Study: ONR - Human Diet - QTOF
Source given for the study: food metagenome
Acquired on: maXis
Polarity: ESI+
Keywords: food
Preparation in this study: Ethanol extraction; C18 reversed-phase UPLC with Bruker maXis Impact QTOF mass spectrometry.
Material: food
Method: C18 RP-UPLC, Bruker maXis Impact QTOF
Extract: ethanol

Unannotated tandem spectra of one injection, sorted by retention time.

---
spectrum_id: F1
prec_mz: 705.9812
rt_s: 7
msms:
- {mz: 602.0245, intensity: 29}
- {mz: 622.0307, intensity: 6}
- {mz: 644.0118, intensity: 100}
- {mz: 645.0182, intensity: 11}
- {mz: 705.9829, intensity: 42}

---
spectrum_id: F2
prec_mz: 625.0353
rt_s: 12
msms:
- {mz: 477.9895, intensity: 4}
- {mz: 540.0058, intensity: 12}
- {mz: 622.0288, intensity: 100}
- {mz: 623.0319, intensity: 18}

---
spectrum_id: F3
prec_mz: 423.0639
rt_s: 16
msms:
- {mz: 80.9483, intensity: 4}
- {mz: 185.0408, intensity: 5}
- {mz: 203.0520, intensity: 19}
- {mz: 245.0638, intensity: 8}
- {mz: 365.1059, intensity: 100}
- {mz: 366.1082, intensity: 13}

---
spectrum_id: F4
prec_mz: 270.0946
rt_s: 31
msms:
- {mz: 98.9754, intensity: 7}
- {mz: 110.9755, intensity: 6}
- {mz: 127.0387, intensity: 35}
- {mz: 131.0017, intensity: 8}
- {mz: 136.0614, intensity: 100}
- {mz: 136.9904, intensity: 44}
- {mz: 137.0640, intensity: 9}
- {mz: 137.9950, intensity: 7}
- {mz: 139.0057, intensity: 5}
- {mz: 145.0498, intensity: 6}
- {mz: 152.0563, intensity: 31}
- {mz: 153.0420, intensity: 7}
- {mz: 155.0023, intensity: 23}
- {mz: 155.0241, intensity: 5}
- {mz: 164.0783, intensity: 5}
- {mz: 164.9848, intensity: 20}
- {mz: 170.9959, intensity: 8}
- {mz: 173.0108, intensity: 15}
- {mz: 182.9957, intensity: 39}
- {mz: 201.0090, intensity: 29}
- {mz: 219.0179, intensity: 17}
- {mz: 237.0298, intensity: 6}

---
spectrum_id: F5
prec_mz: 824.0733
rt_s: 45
msms:
- {mz: 203.0528, intensity: 100}
- {mz: 204.0557, intensity: 10}
- {mz: 644.0094, intensity: 34}

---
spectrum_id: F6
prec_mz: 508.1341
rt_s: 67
msms:
- {mz: 124.9907, intensity: 9}
- {mz: 140.9859, intensity: 8}
- {mz: 143.0004, intensity: 12}
- {mz: 158.9966, intensity: 61}
- {mz: 177.0061, intensity: 24}
- {mz: 185.0099, intensity: 28}
- {mz: 201.0068, intensity: 25}
- {mz: 203.0223, intensity: 20}
- {mz: 219.0177, intensity: 51}
- {mz: 237.0257, intensity: 18}
- {mz: 243.0172, intensity: 9}
- {mz: 273.0691, intensity: 12}
- {mz: 300.0748, intensity: 14}
- {mz: 318.0869, intensity: 22}
- {mz: 345.0512, intensity: 16}
- {mz: 363.0605, intensity: 73}
- {mz: 381.0701, intensity: 42}
- {mz: 382.0744, intensity: 9}
- {mz: 446.1647, intensity: 15}
- {mz: 447.1648, intensity: 17}
- {mz: 462.1264, intensity: 100}
- {mz: 463.1384, intensity: 12}

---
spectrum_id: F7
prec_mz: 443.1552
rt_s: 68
msms:
- {mz: 347.0949, intensity: 25}
- {mz: 374.1067, intensity: 8}
- {mz: 419.1526, intensity: 100}
- {mz: 420.1549, intensity: 10}

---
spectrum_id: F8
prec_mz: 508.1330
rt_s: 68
msms:
- {mz: 143.0002, intensity: 12}
- {mz: 158.9962, intensity: 53}
- {mz: 177.0073, intensity: 14}
- {mz: 185.0117, intensity: 53}
- {mz: 201.0068, intensity: 27}
- {mz: 203.0210, intensity: 12}
- {mz: 219.0186, intensity: 64}
- {mz: 243.0173, intensity: 9}
- {mz: 245.0355, intensity: 11}
- {mz: 261.0319, intensity: 11}
- {mz: 300.0766, intensity: 9}
- {mz: 318.0846, intensity: 20}
- {mz: 345.0505, intensity: 29}
- {mz: 363.0576, intensity: 59}
- {mz: 364.0675, intensity: 16}
- {mz: 381.0664, intensity: 42}
- {mz: 435.1284, intensity: 12}
- {mz: 446.1615, intensity: 25}
- {mz: 447.1656, intensity: 10}
- {mz: 462.1280, intensity: 100}
- {mz: 463.1343, intensity: 27}
- {mz: 480.1429, intensity: 18}

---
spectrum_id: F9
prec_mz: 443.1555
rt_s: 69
msms:
- {mz: 347.0946, intensity: 24}
- {mz: 374.1058, intensity: 9}
- {mz: 419.1529, intensity: 100}
- {mz: 420.1575, intensity: 14}

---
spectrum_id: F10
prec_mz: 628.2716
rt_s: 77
msms:
- {mz: 146.0588, intensity: 11}
- {mz: 188.0706, intensity: 100}
- {mz: 189.0735, intensity: 10}
- {mz: 205.0970, intensity: 34}
- {mz: 625.0387, intensity: 5}

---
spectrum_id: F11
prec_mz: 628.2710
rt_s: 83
msms:
- {mz: 146.0597, intensity: 12}
- {mz: 159.0917, intensity: 4}
- {mz: 188.0701, intensity: 100}
- {mz: 189.0748, intensity: 12}
- {mz: 205.0984, intensity: 21}
- {mz: 446.1603, intensity: 5}
- {mz: 625.0383, intensity: 13}

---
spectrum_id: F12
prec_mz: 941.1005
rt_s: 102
msms:
- {mz: 318.1153, intensity: 4}
- {mz: 320.0789, intensity: 100}
- {mz: 321.0804, intensity: 30}
- {mz: 322.0781, intensity: 9}
- {mz: 644.0092, intensity: 57}
- {mz: 645.0107, intensity: 6}

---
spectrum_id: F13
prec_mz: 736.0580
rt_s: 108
msms:
- {mz: 115.0352, intensity: 14}
- {mz: 131.0004, intensity: 30}
- {mz: 377.0163, intensity: 12}
- {mz: 622.0287, intensity: 36}
- {mz: 644.0078, intensity: 100}
- {mz: 645.0103, intensity: 17}

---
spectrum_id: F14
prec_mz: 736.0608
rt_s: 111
msms:
- {mz: 115.0357, intensity: 5}
- {mz: 131.0005, intensity: 16}
- {mz: 149.0114, intensity: 10}
- {mz: 377.0148, intensity: 8}
- {mz: 622.0325, intensity: 29}
- {mz: 623.0316, intensity: 7}
- {mz: 644.0107, intensity: 100}
- {mz: 645.0146, intensity: 12}

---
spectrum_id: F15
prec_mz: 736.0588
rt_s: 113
msms:
- {mz: 100.9885, intensity: 4}
- {mz: 115.0385, intensity: 12}
- {mz: 167.0234, intensity: 8}
- {mz: 377.0114, intensity: 7}
- {mz: 602.0236, intensity: 4}
- {mz: 622.0316, intensity: 34}
- {mz: 623.0391, intensity: 7}
- {mz: 644.0118, intensity: 100}
- {mz: 645.0103, intensity: 13}
- {mz: 646.0104, intensity: 5}

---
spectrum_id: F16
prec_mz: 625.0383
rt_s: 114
msms:
- {mz: 477.9896, intensity: 4}
- {mz: 540.0065, intensity: 10}
- {mz: 622.0288, intensity: 100}
- {mz: 623.0319, intensity: 17}

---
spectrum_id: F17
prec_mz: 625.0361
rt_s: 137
msms:
- {mz: 477.9903, intensity: 4}
- {mz: 540.0057, intensity: 12}
- {mz: 622.0287, intensity: 100}
- {mz: 623.0323, intensity: 18}

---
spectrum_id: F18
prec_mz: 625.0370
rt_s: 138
msms:
- {mz: 477.9891, intensity: 4}
- {mz: 540.0060, intensity: 11}
- {mz: 622.0287, intensity: 100}
- {mz: 623.0315, intensity: 17}

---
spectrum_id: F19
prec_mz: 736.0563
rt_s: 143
msms:
- {mz: 115.0385, intensity: 10}
- {mz: 131.0027, intensity: 8}
- {mz: 135.0036, intensity: 5}
- {mz: 149.0102, intensity: 5}
- {mz: 622.0292, intensity: 18}
- {mz: 644.0078, intensity: 100}
- {mz: 645.0066, intensity: 6}

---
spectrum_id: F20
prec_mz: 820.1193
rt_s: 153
msms:
- {mz: 199.0945, intensity: 100}
- {mz: 200.0969, intensity: 12}
- {mz: 203.0533, intensity: 15}
- {mz: 644.0118, intensity: 8}

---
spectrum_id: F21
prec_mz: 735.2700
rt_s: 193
msms:
- {mz: 115.0363, intensity: 6}
- {mz: 131.0006, intensity: 8}
- {mz: 135.0001, intensity: 5}
- {mz: 149.0092, intensity: 8}
- {mz: 602.0205, intensity: 5}
- {mz: 622.0289, intensity: 20}
- {mz: 623.0393, intensity: 5}
- {mz: 644.0076, intensity: 50}
- {mz: 645.0158, intensity: 9}
- {mz: 735.2683, intensity: 100}

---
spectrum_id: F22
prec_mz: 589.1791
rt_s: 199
msms:
- {mz: 205.0550, intensity: 3}
- {mz: 223.0605, intensity: 4}
- {mz: 241.0748, intensity: 3}
- {mz: 247.0612, intensity: 3}
- {mz: 261.0245, intensity: 6}
- {mz: 265.0781, intensity: 3}
- {mz: 279.0381, intensity: 6}
- {mz: 283.0883, intensity: 2}
- {mz: 307.0860, intensity: 3}
- {mz: 321.0436, intensity: 2}
- {mz: 325.0996, intensity: 2}
- {mz: 338.1242, intensity: 2}
- {mz: 341.1511, intensity: 3}
- {mz: 367.1077, intensity: 11}
- {mz: 427.1292, intensity: 4}
- {mz: 469.1418, intensity: 4}
- {mz: 529.1580, intensity: 7}
- {mz: 530.1586, intensity: 2}
- {mz: 558.0157, intensity: 1}
- {mz: 559.0270, intensity: 1}
- {mz: 571.1608, intensity: 2}
- {mz: 589.1795, intensity: 100}

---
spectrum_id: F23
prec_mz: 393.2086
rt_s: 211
msms:
- {mz: 127.0395, intensity: 10}
- {mz: 140.0680, intensity: 6}
- {mz: 188.0721, intensity: 12}
- {mz: 219.0635, intensity: 5}
- {mz: 228.0640, intensity: 5}
- {mz: 278.1401, intensity: 4}
- {mz: 332.1154, intensity: 7}
- {mz: 393.2088, intensity: 100}

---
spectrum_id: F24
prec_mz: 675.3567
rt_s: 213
msms:
- {mz: 136.0756, intensity: 4}
- {mz: 310.1859, intensity: 4}
- {mz: 473.2469, intensity: 3}
- {mz: 545.2405, intensity: 3}
- {mz: 547.2941, intensity: 4}
- {mz: 630.3295, intensity: 4}
- {mz: 641.3159, intensity: 3}
- {mz: 647.3702, intensity: 4}
- {mz: 658.3423, intensity: 5}
- {mz: 659.3309, intensity: 3}
- {mz: 673.1844, intensity: 4}
- {mz: 675.3569, intensity: 100}

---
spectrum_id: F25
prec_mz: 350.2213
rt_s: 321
msms:
- {mz: 97.0976, intensity: 49}
- {mz: 137.0971, intensity: 27}
- {mz: 151.1108, intensity: 31}
- {mz: 211.0611, intensity: 34}
- {mz: 229.0727, intensity: 100}
- {mz: 247.0849, intensity: 66}
- {mz: 251.0923, intensity: 80}
- {mz: 255.0965, intensity: 29}
- {mz: 260.1248, intensity: 27}
- {mz: 269.1058, intensity: 62}
- {mz: 287.1143, intensity: 61}
- {mz: 333.1761, intensity: 84}

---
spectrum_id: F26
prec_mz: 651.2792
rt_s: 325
msms:
- {mz: 297.1585, intensity: 10}
- {mz: 341.1433, intensity: 4}
- {mz: 430.2011, intensity: 3}
- {mz: 476.2176, intensity: 3}
- {mz: 477.2175, intensity: 5}
- {mz: 478.2214, intensity: 2}
- {mz: 488.2146, intensity: 13}
- {mz: 489.2217, intensity: 5}
- {mz: 623.2794, intensity: 6}
- {mz: 624.2861, intensity: 5}
- {mz: 651.2795, intensity: 100}

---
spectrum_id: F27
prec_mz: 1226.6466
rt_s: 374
msms:
- {mz: 135.0024, intensity: 3}
- {mz: 217.1387, intensity: 3}
- {mz: 334.1587, intensity: 4}
- {mz: 392.1934, intensity: 5}
- {mz: 475.2735, intensity: 3}
- {mz: 502.3061, intensity: 6}
- {mz: 512.2782, intensity: 4}
- {mz: 539.2645, intensity: 5}
- {mz: 560.2922, intensity: 5}
- {mz: 594.2843, intensity: 5}
- {mz: 707.3538, intensity: 4}
- {mz: 725.3481, intensity: 8}
- {mz: 726.3403, intensity: 3}
- {mz: 838.4161, intensity: 4}
- {mz: 838.4628, intensity: 4}
- {mz: 839.4745, intensity: 4}
- {mz: 985.4587, intensity: 5}
- {mz: 1099.5559, intensity: 3}
- {mz: 1162.6479, intensity: 16}
- {mz: 1163.6509, intensity: 7}
- {mz: 1164.6642, intensity: 7}
- {mz: 1226.6392, intensity: 100}

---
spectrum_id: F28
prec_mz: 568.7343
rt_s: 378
msms:
- {mz: 327.1448, intensity: 6}
- {mz: 335.1399, intensity: 6}
- {mz: 425.1878, intensity: 7}
- {mz: 425.7121, intensity: 7}
- {mz: 442.2087, intensity: 6}
- {mz: 449.2186, intensity: 15}
- {mz: 469.6946, intensity: 8}
- {mz: 470.2087, intensity: 8}
- {mz: 490.7258, intensity: 9}
- {mz: 491.2433, intensity: 8}
- {mz: 504.7330, intensity: 100}
- {mz: 505.2414, intensity: 63}
- {mz: 505.7377, intensity: 26}
- {mz: 506.7294, intensity: 9}
- {mz: 536.7353, intensity: 45}
- {mz: 537.2375, intensity: 39}
- {mz: 537.7306, intensity: 10}
- {mz: 538.2369, intensity: 6}
- {mz: 568.7389, intensity: 6}

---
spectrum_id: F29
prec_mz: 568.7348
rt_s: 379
msms:
- {mz: 130.0634, intensity: 7}
- {mz: 184.0732, intensity: 4}
- {mz: 414.1800, intensity: 5}
- {mz: 434.1913, intensity: 4}
- {mz: 435.1947, intensity: 5}
- {mz: 448.7043, intensity: 5}
- {mz: 449.2192, intensity: 7}
- {mz: 464.2043, intensity: 5}
- {mz: 469.6977, intensity: 8}
- {mz: 470.2063, intensity: 7}
- {mz: 470.7206, intensity: 5}
- {mz: 477.2028, intensity: 5}
- {mz: 490.7337, intensity: 9}
- {mz: 504.7354, intensity: 100}
- {mz: 505.0946, intensity: 5}
- {mz: 505.2370, intensity: 69}
- {mz: 505.7390, intensity: 31}
- {mz: 506.2347, intensity: 10}
- {mz: 529.7286, intensity: 6}
- {mz: 536.7354, intensity: 44}
- {mz: 537.2362, intensity: 27}
- {mz: 537.7322, intensity: 7}

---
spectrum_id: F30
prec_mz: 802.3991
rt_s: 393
msms:
- {mz: 134.0594, intensity: 8}
- {mz: 140.0697, intensity: 9}
- {mz: 151.0073, intensity: 5}
- {mz: 152.0723, intensity: 17}
- {mz: 188.0917, intensity: 11}
- {mz: 220.0358, intensity: 12}
- {mz: 276.0595, intensity: 7}
- {mz: 294.0720, intensity: 6}
- {mz: 319.2624, intensity: 6}
- {mz: 337.2737, intensity: 100}
- {mz: 338.2775, intensity: 18}
- {mz: 478.2987, intensity: 10}
- {mz: 538.2929, intensity: 29}
- {mz: 539.2947, intensity: 10}
- {mz: 556.3033, intensity: 93}
- {mz: 557.3038, intensity: 44}
- {mz: 558.3159, intensity: 7}
- {mz: 586.3157, intensity: 16}
- {mz: 587.3242, intensity: 8}
- {mz: 604.3219, intensity: 14}
- {mz: 766.3917, intensity: 6}
- {mz: 802.3956, intensity: 6}
